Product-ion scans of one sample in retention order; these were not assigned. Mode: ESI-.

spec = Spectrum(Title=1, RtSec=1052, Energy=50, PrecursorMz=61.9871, mz_array=np.array([61.9872,61.9952]), intensity_array=np.array([100,22]))

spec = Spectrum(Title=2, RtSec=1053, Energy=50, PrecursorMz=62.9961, mz_array=np.array([62.9961]), intensity_array=np.array([100]))

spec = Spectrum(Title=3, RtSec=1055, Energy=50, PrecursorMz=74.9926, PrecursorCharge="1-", mz_array=np.array([59.9661,74.9926]), intensity_array=np.array([1,100]))

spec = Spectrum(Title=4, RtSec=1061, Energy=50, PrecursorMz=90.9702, mz_array=np.array([50.0023,58.0690,59.9660,74.9896,90.9702]), intensity_array=np.array([9,1,5,38,100]))

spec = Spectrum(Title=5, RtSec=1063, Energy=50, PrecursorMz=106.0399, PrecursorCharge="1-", mz_array=np.array([64.0180,65.0133,88.9738,106.0399]), intensity_array=np.array([16,38,7,100]))

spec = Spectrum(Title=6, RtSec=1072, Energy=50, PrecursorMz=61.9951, mz_array=np.array([61.9871,61.9952]), intensity_array=np.array([100,22]))

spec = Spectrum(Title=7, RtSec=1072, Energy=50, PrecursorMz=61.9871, mz_array=np.array([61.9871,61.9952]), intensity_array=np.array([100,22]))

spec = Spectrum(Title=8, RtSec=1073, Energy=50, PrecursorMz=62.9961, mz_array=np.array([62.9961]), intensity_array=np.array([100]))

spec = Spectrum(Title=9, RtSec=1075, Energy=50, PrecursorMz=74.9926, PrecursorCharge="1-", mz_array=np.array([59.9661,74.9926]), intensity_array=np.array([1,100]))

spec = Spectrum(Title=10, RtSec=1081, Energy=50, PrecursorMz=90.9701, mz_array=np.array([50.0024,59.9660,64.0180,74.9896,90.9702]), intensity_array=np.array([10,4,2,39,100]))

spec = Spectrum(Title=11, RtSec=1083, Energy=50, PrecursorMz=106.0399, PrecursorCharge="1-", mz_array=np.array([64.0180,65.0133,70.0360,88.0554,106.0400]), intensity_array=np.array([15,23,3,3,100]))

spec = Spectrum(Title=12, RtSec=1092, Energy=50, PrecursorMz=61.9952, mz_array=np.array([61.9872,61.9952]), intensity_array=np.array([100,23]))

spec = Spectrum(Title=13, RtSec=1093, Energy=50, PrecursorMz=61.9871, mz_array=np.array([61.9871,61.9952]), intensity_array=np.array([100,21]))

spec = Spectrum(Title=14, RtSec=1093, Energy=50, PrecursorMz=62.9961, mz_array=np.array([62.9961]), intensity_array=np.array([100]))

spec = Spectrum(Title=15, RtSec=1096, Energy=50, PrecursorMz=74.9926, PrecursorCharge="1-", mz_array=np.array([59.9661,74.9926]), intensity_array=np.array([1,100]))

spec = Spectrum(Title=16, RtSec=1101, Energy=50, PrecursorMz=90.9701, mz_array=np.array([50.0024,59.9661,64.0181,68.9036,74.9896,75.9610,90.9702]), intensity_array=np.array([12,5,2,2,35,2,100]))

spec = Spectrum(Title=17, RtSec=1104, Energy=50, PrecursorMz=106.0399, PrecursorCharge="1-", mz_array=np.array([62.0664,64.0180,65.0132,79.0290,81.8887,106.0399]), intensity_array=np.array([3,13,24,4,3,100]))

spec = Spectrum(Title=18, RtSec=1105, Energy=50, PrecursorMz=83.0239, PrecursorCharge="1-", mz_array=np.array([57.0097,68.0004,83.0239]), intensity_array=np.array([3,3,100]))

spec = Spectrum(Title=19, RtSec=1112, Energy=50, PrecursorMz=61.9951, mz_array=np.array([61.9615,61.9872,61.9952]), intensity_array=np.array([1,100,21]))

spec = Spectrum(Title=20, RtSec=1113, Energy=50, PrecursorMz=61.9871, mz_array=np.array([61.9615,61.9872,61.9952]), intensity_array=np.array([1,100,22]))

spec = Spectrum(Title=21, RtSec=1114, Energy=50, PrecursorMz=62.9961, mz_array=np.array([62.9699,62.9961]), intensity_array=np.array([1,100]))

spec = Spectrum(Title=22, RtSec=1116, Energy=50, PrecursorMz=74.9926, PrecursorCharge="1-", mz_array=np.array([59.9661,74.9926]), intensity_array=np.array([1,100]))

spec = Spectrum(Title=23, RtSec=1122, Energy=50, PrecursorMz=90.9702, mz_array=np.array([50.0024,59.9661,74.9896,75.9610,90.9702]), intensity_array=np.array([9,4,38,1,100]))

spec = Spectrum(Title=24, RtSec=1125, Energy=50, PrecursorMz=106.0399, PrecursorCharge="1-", mz_array=np.array([55.9058,58.9467,64.0181,65.0133,106.0399]), intensity_array=np.array([3,3,12,20,100]))

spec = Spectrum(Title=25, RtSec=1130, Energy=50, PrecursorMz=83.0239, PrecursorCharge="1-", mz_array=np.array([65.0133,83.0239]), intensity_array=np.array([3,100]))

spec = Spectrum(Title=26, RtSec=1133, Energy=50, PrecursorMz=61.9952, mz_array=np.array([61.9872,61.9952]), intensity_array=np.array([100,22]))

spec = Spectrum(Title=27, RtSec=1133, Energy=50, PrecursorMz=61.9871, mz_array=np.array([61.9872,61.9952]), intensity_array=np.array([100,22]))

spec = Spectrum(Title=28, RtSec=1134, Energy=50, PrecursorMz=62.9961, mz_array=np.array([60.9919,62.9961]), intensity_array=np.array([1,100]))

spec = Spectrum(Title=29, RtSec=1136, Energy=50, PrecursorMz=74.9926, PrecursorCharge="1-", mz_array=np.array([74.9926]), intensity_array=np.array([100]))

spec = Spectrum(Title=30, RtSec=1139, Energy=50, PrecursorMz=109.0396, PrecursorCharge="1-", mz_array=np.array([58.0286,67.0290,68.0130,69.0347,71.0516,77.0058,82.0287,88.9705,93.8612,109.0397]), intensity_array=np.array([16,100,13,5,5,6,21,8,7,38]))

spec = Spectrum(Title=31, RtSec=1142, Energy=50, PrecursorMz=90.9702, mz_array=np.array([50.0024,54.0467,59.9661,72.9327,74.9896,90.9702]), intensity_array=np.array([7,1,3,1,37,100]))

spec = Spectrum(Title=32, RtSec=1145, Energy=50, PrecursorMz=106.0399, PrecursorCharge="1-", mz_array=np.array([64.0180,65.0133,69.0353,94.0178,106.0399]), intensity_array=np.array([16,25,3,3,100]))

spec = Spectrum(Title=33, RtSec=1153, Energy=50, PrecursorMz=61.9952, mz_array=np.array([61.9872,61.9952]), intensity_array=np.array([100,22]))

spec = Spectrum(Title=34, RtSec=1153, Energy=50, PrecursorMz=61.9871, mz_array=np.array([61.9615,61.9872,61.9952]), intensity_array=np.array([1,100,21]))

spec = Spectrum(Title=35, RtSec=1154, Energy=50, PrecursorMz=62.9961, mz_array=np.array([62.9961]), intensity_array=np.array([100]))

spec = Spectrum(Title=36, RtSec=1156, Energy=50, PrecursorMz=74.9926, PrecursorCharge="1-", mz_array=np.array([59.9661,74.9926]), intensity_array=np.array([1,100]))

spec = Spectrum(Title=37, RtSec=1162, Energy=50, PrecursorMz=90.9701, mz_array=np.array([50.0024,59.0630,59.9661,74.9896,75.9611,90.9702]), intensity_array=np.array([8,1,3,31,1,100]))

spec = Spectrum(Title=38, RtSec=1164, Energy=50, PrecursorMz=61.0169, mz_array=np.array([60.9677,60.9919,61.0169]), intensity_array=np.array([1,100,1]))

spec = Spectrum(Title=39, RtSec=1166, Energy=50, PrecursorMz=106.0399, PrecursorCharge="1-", mz_array=np.array([50.9079,57.0161,63.9017,64.0181,65.0133,87.0892,89.9741,106.0400]), intensity_array=np.array([3,2,2,22,25,2,2,100]))

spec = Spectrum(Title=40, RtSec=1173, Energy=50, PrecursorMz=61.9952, mz_array=np.array([61.9619,61.9872,61.9952]), intensity_array=np.array([1,100,22]))

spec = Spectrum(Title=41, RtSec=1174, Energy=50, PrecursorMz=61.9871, mz_array=np.array([61.9620,61.9872,61.9952]), intensity_array=np.array([1,100,21]))

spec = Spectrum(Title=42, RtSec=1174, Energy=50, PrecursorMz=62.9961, mz_array=np.array([62.9691,62.9961]), intensity_array=np.array([1,100]))

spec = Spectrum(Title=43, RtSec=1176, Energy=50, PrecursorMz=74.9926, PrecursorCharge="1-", mz_array=np.array([59.9661,74.9926]), intensity_array=np.array([1,100]))

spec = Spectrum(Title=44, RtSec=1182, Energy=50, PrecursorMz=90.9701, mz_array=np.array([50.0024,59.9660,64.0177,74.9896,90.9702]), intensity_array=np.array([6,2,2,29,100]))

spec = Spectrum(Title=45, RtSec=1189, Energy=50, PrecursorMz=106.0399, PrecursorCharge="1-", mz_array=np.array([59.0792,59.9953,64.0182,65.0133,106.0399]), intensity_array=np.array([8,10,10,27,100]))

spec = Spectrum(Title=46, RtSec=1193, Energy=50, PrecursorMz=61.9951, mz_array=np.array([61.9623,61.9872,61.9952]), intensity_array=np.array([1,100,22]))

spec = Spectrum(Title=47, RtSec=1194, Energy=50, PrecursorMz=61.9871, mz_array=np.array([61.9615,61.9872,61.9952]), intensity_array=np.array([1,100,22]))

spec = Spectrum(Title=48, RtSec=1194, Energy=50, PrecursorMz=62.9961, mz_array=np.array([61.0920,62.9961]), intensity_array=np.array([1,100]))

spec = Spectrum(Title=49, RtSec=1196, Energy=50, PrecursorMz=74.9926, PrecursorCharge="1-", mz_array=np.array([74.9585,74.9926]), intensity_array=np.array([1,100]))

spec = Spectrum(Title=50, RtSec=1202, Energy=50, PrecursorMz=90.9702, mz_array=np.array([50.0024,59.0126,59.9660,69.9341,69.9594,74.8938,74.9896,75.9611,90.9702]), intensity_array=np.array([6,2,3,1,1,1,31,2,100]))

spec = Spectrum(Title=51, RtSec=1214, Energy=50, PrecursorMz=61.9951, mz_array=np.array([61.9871,61.9952]), intensity_array=np.array([100,22]))

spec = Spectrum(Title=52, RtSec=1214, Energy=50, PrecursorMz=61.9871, mz_array=np.array([61.9872,61.9952]), intensity_array=np.array([100,22]))

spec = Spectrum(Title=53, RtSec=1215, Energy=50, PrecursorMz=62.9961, mz_array=np.array([62.9961]), intensity_array=np.array([100]))

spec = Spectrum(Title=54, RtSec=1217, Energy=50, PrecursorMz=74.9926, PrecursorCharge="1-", mz_array=np.array([74.9926,75.0263]), intensity_array=np.array([100,1]))

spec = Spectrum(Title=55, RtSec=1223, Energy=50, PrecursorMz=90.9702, mz_array=np.array([50.0024,59.9661,74.9896,90.9702]), intensity_array=np.array([7,3,28,100]))

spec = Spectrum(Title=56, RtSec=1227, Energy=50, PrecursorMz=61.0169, mz_array=np.array([60.9661,60.9919,61.0169]), intensity_array=np.array([1,100,1]))

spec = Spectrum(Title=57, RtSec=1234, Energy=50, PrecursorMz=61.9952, mz_array=np.array([61.9614,61.9872,61.9952]), intensity_array=np.array([1,100,23]))

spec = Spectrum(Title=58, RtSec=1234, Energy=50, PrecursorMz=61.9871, mz_array=np.array([61.9872,61.9952]), intensity_array=np.array([100,23]))

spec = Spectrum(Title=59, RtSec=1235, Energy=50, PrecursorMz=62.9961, mz_array=np.array([62.9961]), intensity_array=np.array([100]))

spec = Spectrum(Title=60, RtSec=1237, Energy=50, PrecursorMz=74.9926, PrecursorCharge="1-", mz_array=np.array([59.9661,74.9926]), intensity_array=np.array([1,100]))

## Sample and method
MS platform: Q Exactive
Method: data-dependent acquisition, negative mode, collision energy 50
Run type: pooled QC
Run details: chromatography: HILIC; SeQuant ZIC- pHILIC (150 x 2.1mm,5um); material: Marine particulate matter
Study: Homarine catabolism: Isotope-tracing metabolomics experiments for cruise TN397
Repository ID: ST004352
